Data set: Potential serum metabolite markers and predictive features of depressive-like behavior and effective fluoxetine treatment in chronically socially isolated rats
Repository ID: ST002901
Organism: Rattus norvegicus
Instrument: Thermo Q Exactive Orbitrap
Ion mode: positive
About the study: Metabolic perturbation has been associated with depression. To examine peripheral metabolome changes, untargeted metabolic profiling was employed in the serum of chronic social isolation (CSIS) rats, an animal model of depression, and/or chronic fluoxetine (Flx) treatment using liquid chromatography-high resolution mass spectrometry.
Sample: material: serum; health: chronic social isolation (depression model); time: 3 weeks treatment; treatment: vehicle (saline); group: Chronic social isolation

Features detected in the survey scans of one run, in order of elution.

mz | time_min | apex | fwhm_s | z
160.097 | 2.37 | 8.6e4 | 13 | -
244.117 | 2.37 | 6.4e4 | 30 | -
633.253 | 2.37 | 4.6e4 | 13 | -
534.310 | 2.37 | 3.1e4 | 16 | -
83.075 | 2.37 | 3.0e4 | 33 | -
294.227 | 2.37 | 3.0e4 | 13 | -
209.138 | 2.37 | 2.5e4 | 30 | -
80.037 | 2.37 | 2.5e4 | 30 | -
74.096 | 2.42 | 6.4e5 | 116 | -
231.133 | 2.42 | 4.9e5 | 10 | -
386.135 | 2.42 | 4.1e5 | 26 | 1
130.086 | 2.42 | 3.8e5 | 82 | -
61.040 | 2.42 | 3.7e5 | 62 | -
198.076 | 2.42 | 3.2e5 | 20 | 1
454.209 | 2.42 | 2.4e5 | 13 | -
440.193 | 2.42 | 2.3e5 | 13 | 1
195.076 | 2.42 | 2.3e5 | 10 | -
125.071 | 2.42 | 1.9e5 | 13 | -
734.575 | 2.42 | 1.8e5 | 10 | -
137.059 | 2.42 | 1.7e5 | 13 | -
195.122 | 2.42 | 1.5e5 | 43 | -
269.149 | 2.42 | 1.0e5 | 10 | -
116.107 | 2.42 | 8.8e4 | 72 | -
209.092 | 2.42 | 7.4e4 | 23 | -
145.985 | 2.42 | 7.0e4 | 36 | -
182.985 | 2.42 | 6.7e4 | 40 | -
144.102 | 2.42 | 6.4e4 | 13 | -
194.117 | 2.42 | 5.6e4 | 33 | -
172.096 | 2.42 | 5.0e4 | 13 | -
106.052 | 2.42 | 4.3e4 | 40 | -
235.089 | 2.42 | 4.2e4 | 36 | -
158.117 | 2.42 | 3.8e4 | 33 | -
119.089 | 2.42 | 3.7e4 | 36 | -
876.555 | 2.42 | 3.3e4 | 23 | -
142.122 | 2.42 | 3.2e4 | 23 | -
255.091 | 2.42 | 2.8e4 | 16 | -
102.055 | 2.42 | 2.8e4 | 33 | -
127.086 | 2.42 | 2.2e4 | 23 | -
124.058 | 2.42 | 2.1e4 | 23 | -
224.121 | 2.42 | 2.0e4 | 16 | -
116.070 | 2.48 | 1.4e6 | 13 | 1
110.060 | 2.48 | 9.9e5 | 13 | -
190.016 | 2.48 | 8.5e5 | 13 | -
217.118 | 2.48 | 5.7e5 | 13 | 1
261.144 | 2.48 | 5.6e5 | 13 | -
88.039 | 2.48 | 5.5e5 | 65 | -
146.081 | 2.48 | 3.4e5 | 13 | -
167.073 | 2.48 | 2.4e5 | 13 | -
207.043 | 2.48 | 2.1e5 | 13 | -
484.220 | 2.48 | 1.8e5 | 13 | -
648.378 | 2.48 | 1.5e5 | 16 | -
212.102 | 2.48 | 1.4e5 | 10 | -
238.107 | 2.48 | 1.3e5 | 13 | -
223.144 | 2.48 | 9.5e4 | 13 | -
241.154 | 2.48 | 6.8e4 | 13 | -
171.138 | 2.48 | 5.9e4 | 33 | -
112.075 | 2.48 | 5.7e4 | 13 | -
510.268 | 2.48 | 5.5e4 | 13 | -
236.058 | 2.48 | 5.4e4 | 30 | -
151.096 | 2.48 | 4.9e4 | 33 | -
418.125 | 2.48 | 4.7e4 | 13 | -
486.393 | 2.48 | 4.5e4 | 23 | -
126.055 | 2.48 | 4.2e4 | 30 | -
269.095 | 2.48 | 3.7e4 | 30 | -
168.102 | 2.48 | 3.0e4 | 30 | -
168.123 | 2.48 | 3.0e4 | 30 | -
158.096 | 2.48 | 2.7e4 | 36 | -
326.377 | 2.48 | 2.5e4 | 20 | -
139.988 | 2.48 | 2.5e4 | 20 | -
382.116 | 2.48 | 2.4e4 | 13 | -
184.096 | 2.48 | 2.0e4 | 26 | -
99.063 | 2.48 | 2.0e4 | 30 | -
277.200 | 2.48 | 1.9e4 | 17 | -
281.149 | 2.53 | 3.8e5 | 13 | -
264.143 | 2.53 | 8.9e4 | 20 | -
96.044 | 2.53 | 8.6e4 | 13 | -
202.107 | 2.53 | 7.0e4 | 17 | -
162.076 | 2.53 | 6.7e4 | 20 | -
151.075 | 2.53 | 4.5e4 | 20 | -
608.384 | 2.59 | 2.2e5 | 17 | 1
140.070 | 2.59 | 1.7e5 | 13 | -
307.074 | 2.59 | 1.5e5 | 13 | -
161.092 | 2.59 | 1.5e5 | 10 | -
340.157 | 2.59 | 8.2e4 | 13 | -
245.113 | 2.59 | 6.9e4 | 10 | -
331.986 | 2.64 | 4.0e5 | 13 | -
329.988 | 2.64 | 3.2e5 | 13 | -
267.097 | 2.64 | 2.3e5 | 13 | -
429.372 | 2.64 | 2.3e5 | 36 | 1
168.076 | 2.64 | 1.6e5 | 13 | -
626.461 | 2.64 | 1.4e5 | 13 | 1
203.117 | 2.64 | 1.3e5 | 13 | -
120.081 | 2.64 | 1.2e5 | 13 | -
113.034 | 2.64 | 1.1e5 | 13 | -
183.076 | 2.64 | 6.9e4 | 13 | -
627.533 | 2.64 | 6.3e4 | 36 | -
212.149 | 2.64 | 5.8e4 | 23 | -
126.066 | 2.64 | 5.0e4 | 13 | -
252.053 | 2.64 | 4.0e4 | 13 | -
284.221 | 2.64 | 3.8e4 | 13 | -
89.042 | 2.64 | 2.5e4 | 23 | -
131.089 | 2.64 | 2.3e4 | 33 | -
124.088 | 2.64 | 1.9e4 | 13 | -
373.134 | 2.70 | 4.3e5 | 13 | -
132.048 | 2.70 | 3.4e5 | 13 | -
108.048 | 2.70 | 2.5e5 | 13 | -
90.037 | 2.70 | 2.0e5 | 13 | -
172.040 | 2.70 | 1.5e5 | 13 | -
375.130 | 2.70 | 1.4e5 | 13 | -
210.148 | 2.70 | 1.1e5 | 20 | -
226.106 | 2.70 | 4.6e4 | 23 | -
447.382 | 2.70 | 3.8e4 | 13 | -
127.039 | 2.75 | 3.3e5 | 17 | -
598.430 | 2.75 | 3.2e5 | 17 | 1
104.070 | 2.75 | 1.7e5 | 16 | -
405.371 | 2.75 | 1.4e5 | 13 | -
384.120 | 2.75 | 6.9e4 | 13 | -
418.330 | 2.75 | 6.3e4 | 23 | -
255.112 | 2.75 | 4.5e4 | 13 | -
227.102 | 2.75 | 4.2e4 | 17 | -
180.102 | 2.75 | 4.1e4 | 36 | -
107.060 | 2.75 | 4.0e4 | 17 | -
267.171 | 2.75 | 3.8e4 | 30 | -
121.039 | 2.75 | 2.0e4 | 27 | -
104.107 | 2.81 | 1.1e6 | 13 | 1
251.084 | 2.81 | 7.9e5 | 10 | -
240.078 | 2.81 | 7.2e5 | 33 | 1
118.086 | 2.81 | 7.2e5 | 62 | -
116.070 | 2.81 | 6.2e5 | 23 | -
255.133 | 2.81 | 5.6e5 | 10 | -
245.095 | 2.81 | 4.7e5 | 10 | -
64.016 | 2.81 | 4.5e5 | 20 | -
208.096 | 2.81 | 3.6e5 | 16 | -
144.065 | 2.81 | 3.3e5 | 23 | -
181.097 | 2.81 | 2.2e5 | 13 | -
206.102 | 2.81 | 1.8e5 | 17 | -
204.086 | 2.81 | 1.5e5 | 16 | -
124.075 | 2.81 | 1.5e5 | 16 | -
301.175 | 2.81 | 1.4e5 | 10 | -
229.118 | 2.81 | 1.3e5 | 10 | -
152.070 | 2.81 | 1.1e5 | 17 | -
228.195 | 2.81 | 1.1e5 | 33 | -
88.112 | 2.81 | 9.9e4 | 33 | -
692.404 | 2.81 | 9.9e4 | 17 | 1
174.076 | 2.81 | 9.2e4 | 10 | -
188.091 | 2.81 | 7.3e4 | 17 | -
83.067 | 2.81 | 7.3e4 | 16 | -
83.065 | 2.81 | 7.1e4 | 26 | -
142.086 | 2.81 | 6.8e4 | 10 | -
182.081 | 2.81 | 6.0e4 | 10 | -
133.105 | 2.81 | 6.0e4 | 23 | -
124.039 | 2.81 | 5.8e4 | 40 | -
166.086 | 2.81 | 4.6e4 | 30 | -
215.102 | 2.81 | 4.5e4 | 20 | -
124.100 | 2.81 | 4.4e4 | 23 | -
143.081 | 2.81 | 4.1e4 | 13 | -
136.075 | 2.81 | 4.0e4 | 13 | -
141.113 | 2.81 | 3.8e4 | 33 | -
87.055 | 2.81 | 2.6e4 | 23 | -
166.049 | 2.86 | 9.1e5 | 32 | -
148.075 | 2.86 | 8.4e5 | 13 | -
195.112 | 2.86 | 6.9e5 | 13 | -
414.130 | 2.86 | 3.7e5 | 16 | -
148.039 | 2.86 | 2.5e5 | 10 | -
168.065 | 2.86 | 2.3e5 | 13 | -
170.117 | 2.86 | 2.1e5 | 20 | -
213.123 | 2.86 | 2.0e5 | 10 | -
154.086 | 2.86 | 1.6e5 | 13 | -
207.076 | 2.86 | 1.3e5 | 10 | -
72.081 | 2.86 | 1.3e5 | 130 | -
182.153 | 2.86 | 1.1e5 | 13 | -
199.107 | 2.86 | 9.2e4 | 10 | -
66.034 | 2.86 | 9.0e4 | 75 | -
79.990 | 2.86 | 5.0e4 | 16 | -
466.315 | 2.92 | 1.1e6 | 13 | -
146.980 | 2.92 | 9.0e5 | 49 | -
483.341 | 2.92 | 6.0e5 | 13 | -
652.410 | 2.92 | 1.5e5 | 13 | -
70.065 | 2.92 | 9.4e4 | 23 | -
116.053 | 2.97 | 1.3e6 | 16 | -
145.031 | 2.97 | 7.5e5 | 13 | -
456.206 | 2.97 | 4.9e5 | 10 | -
114.037 | 2.97 | 4.7e5 | 13 | -
99.026 | 2.97 | 4.2e5 | 13 | -
238.133 | 2.97 | 2.9e5 | 22 | -
83.064 | 2.97 | 2.6e5 | 13 | -
317.061 | 3.03 | 1.3e6 | 13 | -
130.050 | 3.03 | 1.2e6 | 19 | -
115.053 | 3.03 | 1.1e6 | 26 | -
162.054 | 3.03 | 1.0e6 | 16 | -
749.203 | 3.03 | 5.9e5 | 13 | -
83.058 | 3.03 | 5.8e5 | 32 | -
237.105 | 3.03 | 2.7e5 | 13 | -
129.070 | 3.08 | 1.3e6 | 22 | 1
239.089 | 3.08 | 1.1e6 | 26 | -
554.153 | 3.08 | 1.0e6 | 13 | -
238.141 | 3.08 | 8.5e5 | 26 | -
238.126 | 3.08 | 6.2e5 | 26 | -
237.091 | 3.08 | 4.5e5 | 22 | -
238.054 | 3.08 | 4.4e5 | 19 | -
